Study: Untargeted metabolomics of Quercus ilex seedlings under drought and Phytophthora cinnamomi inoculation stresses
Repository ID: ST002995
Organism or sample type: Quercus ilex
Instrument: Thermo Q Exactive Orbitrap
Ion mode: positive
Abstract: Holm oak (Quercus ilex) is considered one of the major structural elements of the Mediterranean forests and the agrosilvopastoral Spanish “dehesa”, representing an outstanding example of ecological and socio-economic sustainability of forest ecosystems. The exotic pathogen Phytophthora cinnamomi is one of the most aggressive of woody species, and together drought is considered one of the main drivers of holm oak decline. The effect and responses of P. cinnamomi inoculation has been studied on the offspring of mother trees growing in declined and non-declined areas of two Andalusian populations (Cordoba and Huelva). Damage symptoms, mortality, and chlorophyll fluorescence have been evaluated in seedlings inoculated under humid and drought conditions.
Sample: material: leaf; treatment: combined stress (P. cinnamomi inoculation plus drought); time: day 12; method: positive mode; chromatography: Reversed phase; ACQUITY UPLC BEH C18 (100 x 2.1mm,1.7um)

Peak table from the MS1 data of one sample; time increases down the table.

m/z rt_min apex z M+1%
529.8809 6.45 6.4e6 2 65
518.8900 6.45 5.6e6 2 65
351.2249 6.45 3.5e6 - -
93.0697 6.45 3.1e6 - -
269.0692 6.45 2.7e6 - -
329.2429 6.45 2.6e6 - -
255.0899 6.45 1.7e6 - -
507.1829 6.46 8.2e6 1 26
453.3427 6.46 5.0e6 2 52
149.0958 6.46 3.7e6 1 10
185.1170 6.46 2.9e6 - -
464.3337 6.46 2.6e6 2 55
611.1386 6.46 2.5e6 1 36
111.0802 6.46 1.6e6 - -
441.2087 6.46 1.5e6 - -
502.2273 6.46 1.5e6 - -
599.1386 6.46 1.2e6 - -
633.1203 6.46 1.1e6 - -
429.2094 6.46 1.1e6 - -
609.2296 6.48 8.3e6 1 34
359.1482 6.48 6.9e6 1 22
491.1175 6.48 6.2e6 1 22
389.1588 6.48 4.2e6 - -
361.1639 6.48 4.0e6 - -
513.0994 6.48 3.7e6 - -
240.1566 6.48 3.7e6 - -
244.1903 6.48 3.5e6 - -
272.2215 6.48 3.2e6 - -
133.1009 6.48 2.1e6 - -
172.1328 6.48 2.0e6 - -
406.2428 6.48 1.6e6 - -
397.2553 6.48 1.6e6 - -
371.2058 6.48 1.5e6 - -
153.0907 6.48 1.3e6 - -
311.1163 6.48 1.1e6 - -
529.2038 6.49 7.4e6 1 30
537.1933 6.49 6.0e6 1 27
327.1585 6.49 3.1e6 - -
399.1407 6.49 3.1e6 1 21
377.1588 6.49 2.6e6 - -
345.1691 6.49 2.4e6 - -
524.2483 6.49 2.4e6 - -
503.2456 6.49 1.8e6 1 25
147.1165 6.49 1.3e6 - -
173.1533 6.49 1.3e6 - -
323.2576 6.49 1.2e6 - -
521.1622 6.49 1.0e6 - -
399.2710 6.51 9.1e6 1 21
165.0908 6.51 2.9e6 - -
223.0935 6.51 2.4e6 - -
377.2891 6.51 2.0e6 1 24
385.1826 6.51 1.9e6 - -
575.2666 6.51 1.7e6 1 30
388.2322 6.51 1.6e6 - -
241.2031 6.51 1.6e6 - -
567.2404 6.51 1.4e6 - -
197.1171 6.51 1.3e6 - -
155.1063 6.51 1.2e6 - -
183.1014 6.51 1.1e6 - -
589.2455 6.51 1.0e6 - -
227.1274 6.52 5.9e6 1 13
287.1249 6.52 1.6e6 - -
245.1379 6.52 1.0e6 - -
134.9962 6.53 5.0e6 - -
333.1902 6.53 4.5e6 1 20
350.2167 6.53 4.2e6 1 17
427.1931 6.53 4.0e6 1 20
315.1797 6.53 1.8e6 - -
173.1322 6.53 1.7e6 - -
417.1422 6.53 1.2e6 - -
196.0026 6.55 5.8e6 - -
203.1791 6.55 4.3e6 - -
555.2767 6.55 3.2e6 1 30
155.1427 6.55 3.1e6 - -
519.2195 6.55 2.7e6 - -
491.1884 6.55 2.3e6 - -
613.2456 6.55 2.3e6 - -
195.1350 6.55 2.1e6 - -
239.2001 6.55 2.0e6 - -
221.1896 6.55 1.5e6 - -
550.3211 6.55 9.3e5 - -
401.2867 6.56 6.4e6 1 19
455.1895 6.57 7.7e6 1 24
207.1376 6.57 7.1e6 - -
335.1330 6.57 5.7e6 - -
145.0856 6.57 5.4e6 - -
349.1486 6.57 4.5e6 - -
229.1195 6.57 3.4e6 - -
256.0775 6.57 3.1e6 - -
511.1570 6.57 2.2e6 - -
191.0910 6.57 2.0e6 - -
473.2007 6.57 1.8e6 - -
547.2140 6.57 1.6e6 - -
295.1876 6.57 1.5e6 - -
249.1094 6.57 1.3e6 - -
317.1227 6.57 1.2e6 - -
531.2193 6.57 1.2e6 - -
559.2351 6.57 1.1e6 - -
293.1014 6.57 1.1e6 - -
489.2303 6.57 9.6e5 - -
151.1115 6.59 3.0e6 - -
167.1427 6.59 2.4e6 - -
147.0437 6.59 2.0e6 - -
277.7170 6.59 1.3e6 - -
379.1747 6.59 1.2e6 - -
241.1430 6.59 1.2e6 - -
309.0963 6.59 9.3e5 - -
165.1271 6.60 4.6e6 - -
169.1219 6.60 4.3e6 - -
379.3049 6.60 4.0e6 - -
127.1115 6.60 2.4e6 - -
361.2941 6.60 2.4e6 - -
575.4315 6.60 2.2e6 2 67
401.1580 6.60 1.8e6 1 37
400.5721 6.60 1.8e6 - -
201.1482 6.60 1.7e6 - -
419.1698 6.60 1.3e6 - -
417.7703 6.60 1.0e6 - -
343.2839 6.60 9.7e5 - -
423.2557 6.61 6.3e6 2 72
424.7608 6.61 5.0e6 2 54
809.6212 6.61 4.5e6 1 66
90.5059 6.61 4.1e6 - -
88.0635 6.61 4.1e6 - -
439.2690 6.61 3.9e6 2 45
88.0651 6.61 3.8e6 - -
90.5076 6.61 3.7e6 - -
99.1990 6.61 3.3e6 - -
419.3292 6.61 2.7e6 2 47
837.6522 6.61 2.4e6 1 53
427.7567 6.61 1.8e6 1 39
830.5495 6.61 1.6e6 1 59
88.1766 6.61 1.6e6 - -
90.6173 6.61 1.6e6 - -
90.6191 6.61 1.6e6 - -
88.1750 6.61 1.5e6 - -
99.3243 6.61 1.2e6 - -
223.0933 6.61 1.2e6 - -
449.7665 6.61 1.2e6 2 69
387.7931 6.61 1.1e6 - -
430.3215 6.61 1.1e6 2 55
215.1275 6.63 1.0e6 - -
193.1196 6.64 8.3e6 - -
523.2741 6.64 3.5e6 1 25
509.8851 6.64 2.4e6 2 57
74.0598 6.64 9.7e5 - -
225.1481 6.65 2.8e6 1 14
295.1020 6.65 2.5e6 - -
943.3760 6.65 2.2e6 - -
514.1123 6.65 2.1e6 - -
480.1744 6.65 1.5e6 - -
417.1535 6.65 1.4e6 - -
545.1532 6.65 1.3e6 - -
259.0810 6.65 1.3e6 - -
242.1746 6.65 1.3e6 - -
97.0282 6.65 1.0e6 - -
496.1593 6.65 9.7e5 - -
133.0491 6.65 9.6e5 - -
179.1427 6.67 5.8e6 1 13
359.1481 6.67 3.9e6 - -
389.1589 6.67 2.4e6 - -
491.3194 6.67 2.3e6 - -
395.7930 6.67 2.3e6 2 60
361.1639 6.67 2.3e6 1 18
844.5866 6.67 1.6e6 - -
637.2242 6.67 9.5e5 - -
249.1456 6.68 8.9e6 1 14
137.1322 6.68 4.9e6 - -
333.1902 6.68 3.5e6 - -
193.0856 6.68 3.3e6 1 14
350.2167 6.68 3.2e6 - -
167.0699 6.68 3.1e6 - -
609.2297 6.68 2.8e6 1 35
445.1824 6.68 2.5e6 - -
195.1350 6.68 2.4e6 - -
244.1903 6.68 1.5e6 - -
272.2215 6.68 1.3e6 - -
417.1421 6.68 1.2e6 - -
136.1199 6.68 1.0e6 - -
315.1797 6.68 9.6e5 - -
399.2710 6.69 6.6e6 1 24
251.1612 6.69 4.2e6 - -
611.2455 6.69 3.4e6 1 32
561.2297 6.69 3.4e6 1 34
441.2087 6.69 3.0e6 - -
455.1880 6.69 2.7e6 - -
371.1480 6.69 1.3e6 1 26
238.1408 6.69 1.2e6 - -
198.1485 6.69 1.1e6 - -
607.2136 6.71 3.5e6 1 36
129.0543 6.71 2.5e6 - -
835.3134 6.71 2.1e6 - -
265.1405 6.71 1.4e6 - -
601.2821 6.71 1.2e6 - -
387.1431 6.71 1.0e6 - -
219.1738 6.72 3.1e6 1 16
115.0540 6.72 1.7e6 - -
299.1226 6.72 1.7e6 - -
91.0539 6.72 1.4e6 - -
540.3009 6.72 1.2e6 - -
